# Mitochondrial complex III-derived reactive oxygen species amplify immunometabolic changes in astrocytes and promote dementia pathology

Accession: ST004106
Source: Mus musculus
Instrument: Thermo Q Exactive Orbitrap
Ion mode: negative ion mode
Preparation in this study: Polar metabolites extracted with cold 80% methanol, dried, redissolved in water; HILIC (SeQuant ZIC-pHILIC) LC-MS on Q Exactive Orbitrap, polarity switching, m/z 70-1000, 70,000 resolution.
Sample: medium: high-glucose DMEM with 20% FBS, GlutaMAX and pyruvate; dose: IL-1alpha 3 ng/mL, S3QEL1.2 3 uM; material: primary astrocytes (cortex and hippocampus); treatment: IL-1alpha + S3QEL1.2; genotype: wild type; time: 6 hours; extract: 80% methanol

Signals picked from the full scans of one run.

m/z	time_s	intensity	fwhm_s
218.905	868	2.1e5	17
232.883	868	1.4e5	14
580.927	868	1.3e5	11
275.017	868	7.7e4	33
273.002	868	7.2e4	11
178.963	868	6.5e4	22
414.838	868	5.5e4	15
386.095	868	4.2e4	18
178.950	868	4.0e4	17
539.984	868	3.9e4	11
820.826	868	3.8e4	11
217.908	868	3.7e4	14
798.849	868	3.5e4	10
412.840	868	3.3e4	10
330.850	868	3.0e4	10
176.917	869	3.9e5	14
314.876	869	3.5e5	11
276.842	869	1.1e5	11
259.839	869	6.5e4	11
236.883	869	4.8e4	11
456.806	869	4.7e4	10
352.832	869	4.1e4	10
338.854	869	3.9e4	14
178.912	869	3.8e4	13
263.968	869	3.8e4	15
197.922	869	3.2e4	13
254.894	871	8.8e4	15
292.895	871	5.8e4	10
316.872	871	5.8e4	10
79.957	871	5.0e4	15
218.913	871	4.9e4	20
314.864	871	4.4e4	10
97.959	872	1.4e5	17
118.942	872	1.2e5	18
194.915	872	1.1e5	17
198.927	872	6.9e4	14
187.097	872	5.1e4	287
113.061	872	3.2e4	189
96.986	872	3.1e4	14
114.936	872	3.1e4	6
196.885	873	3.5e5	19
412.850	873	5.2e4	14
434.834	873	4.4e4	13
368.968	873	4.4e4	15
197.885	873	4.2e4	18
194.891	873	3.0e4	13
314.886	874	9.4e4	19
158.910	874	4.5e4	18
372.984	874	4.3e4	19
238.891	874	3.3e4	15
150.002	874	2.9e4	196
579.944	876	1.1e5	8
252.915	876	1.0e5	14
336.868	876	9.9e4	12
175.937	876	4.8e4	15
140.966	876	3.2e4	12
254.904	877	3.5e5	27
601.923	877	7.8e4	15
218.944	877	7.3e4	12
334.870	877	5.8e4	24
236.893	877	4.0e4	27
114.936	877	3.4e4	12
414.848	877	2.8e4	20
402.010	878	2.5e5	17
314.896	878	2.3e5	13
251.469	878	1.8e5	18
272.914	878	1.4e5	12
270.925	878	9.0e4	10
135.031	878	5.4e4	92
434.843	878	3.9e4	8
412.860	878	3.4e4	10
269.458	878	3.1e4	13
298.953	878	3.1e4	10
256.900	878	3.0e4	13
196.941	878	3.0e4	23
294.862	878	2.9e4	12
232.893	878	2.8e4	10
200.986	879	2.1e5	14
336.877	879	8.7e4	10
238.901	879	5.8e4	17
404.043	879	4.9e4	15
132.086	879	4.4e4	20
352.958	879	3.6e4	10
332.881	879	2.8e4	14
563.967	881	2.2e5	17
282.479	881	1.1e5	14
359.002	881	1.0e5	14
503.959	881	9.0e4	13
274.872	881	6.3e4	14
254.991	881	5.1e4	13
602.922	881	4.5e4	17
585.949	881	2.8e4	15
290.967	882	9.8e4	17
300.458	882	9.5e4	17
699.897	882	5.9e4	18
87.045	882	3.2e4	277
534.803	882	3.0e4	14
579.954	883	8.3e4	12
127.004	883	6.3e4	222
363.034	883	4.9e4	17
623.904	883	4.3e4	18
296.982	886	6.6e4	17
377.012	886	6.3e4	17
721.883	886	3.3e4	13
290.945	887	6.1e4	18
165.030	887	3.6e4	55
152.046	887	3.2e4	254
273.010	888	4.0e5	18
372.970	888	1.2e5	42
184.954	888	7.3e4	19
330.952	888	6.6e4	22
332.948	888	5.7e4	19
374.959	888	3.1e4	15
288.996	888	2.8e4	12
168.999	890	1.4e5	17
408.955	890	1.1e5	17
310.978	891	2.6e5	18
293.997	891	1.3e5	21
310.967	891	9.7e4	19
213.001	891	9.5e4	18
156.912	891	8.4e4	6
408.942	891	6.1e4	18
217.016	891	5.9e4	15
312.955	891	4.3e4	14
430.937	891	4.0e4	17
405.028	891	3.6e4	14
430.925	891	3.6e4	17
191.029	892	3.5e5	30
191.031	892	1.4e5	22
312.942	892	7.6e4	22
332.960	892	6.3e4	19
414.859	892	5.3e4	76
121.041	892	3.4e4	35
273.022	892	3.3e4	17
135.020	892	2.9e4	222
142.026	892	2.9e4	164
161.093	892	2.8e4	17
85.029	894	3.0e5	22
275.008	894	6.3e4	14
190.951	894	6.0e4	26
396.895	894	3.6e4	43
371.974	894	3.6e4	31
88.012	894	2.9e4	85
506.918	894	2.9e4	9
268.997	895	1.2e5	17
191.091	895	6.4e4	16
225.999	895	6.1e4	20
270.102	896	1.0e5	281
191.036	896	6.1e4	17
88.040	898	4.2e5	164
191.027	898	2.5e5	22
198.959	898	3.2e4	57
198.918	899	2.1e5	83
412.882	899	1.8e5	75
412.869	899	1.3e5	51
238.981	899	8.3e4	58
276.937	899	6.7e4	55
236.056	899	2.8e4	76
368.999	900	6.5e4	25
532.842	900	4.4e4	30
554.823	900	3.3e4	24
330.913	900	3.1e4	52
434.851	901	8.6e4	66
159.114	903	4.0e5	25
205.035	903	7.6e4	17
298.919	903	4.0e4	34
534.817	903	3.1e4	57
175.025	904	9.5e4	16
114.936	904	3.7e4	155
336.887	905	2.1e5	77
454.838	905	5.2e4	63
280.909	905	4.0e4	63
404.053	905	3.9e4	69
304.061	905	3.9e4	16
476.820	907	3.8e4	27
260.975	908	1.5e5	56
410.880	908	9.6e4	82
214.969	908	8.8e4	16
358.869	908	3.8e4	44
338.048	908	3.5e4	62
298.931	909	1.4e5	48
304.188	909	4.8e4	20
256.950	909	3.4e4	53
456.832	909	3.3e4	64
292.923	911	2.6e5	71
432.970	911	1.5e5	16
244.997	911	1.5e5	16
145.062	911	1.3e5	5
98.967	911	9.3e4	13
215.981	911	7.2e4	16
276.895	911	7.1e4	80
124.007	911	6.5e4	8
304.078	911	3.4e4	10
191.089	911	3.2e4	35
422.087	912	3.3e5	14
396.854	912	4.7e4	68
294.905	912	3.3e4	59
330.879	912	3.3e4	75
353.004	912	3.0e4	17
356.861	913	8.1e4	68
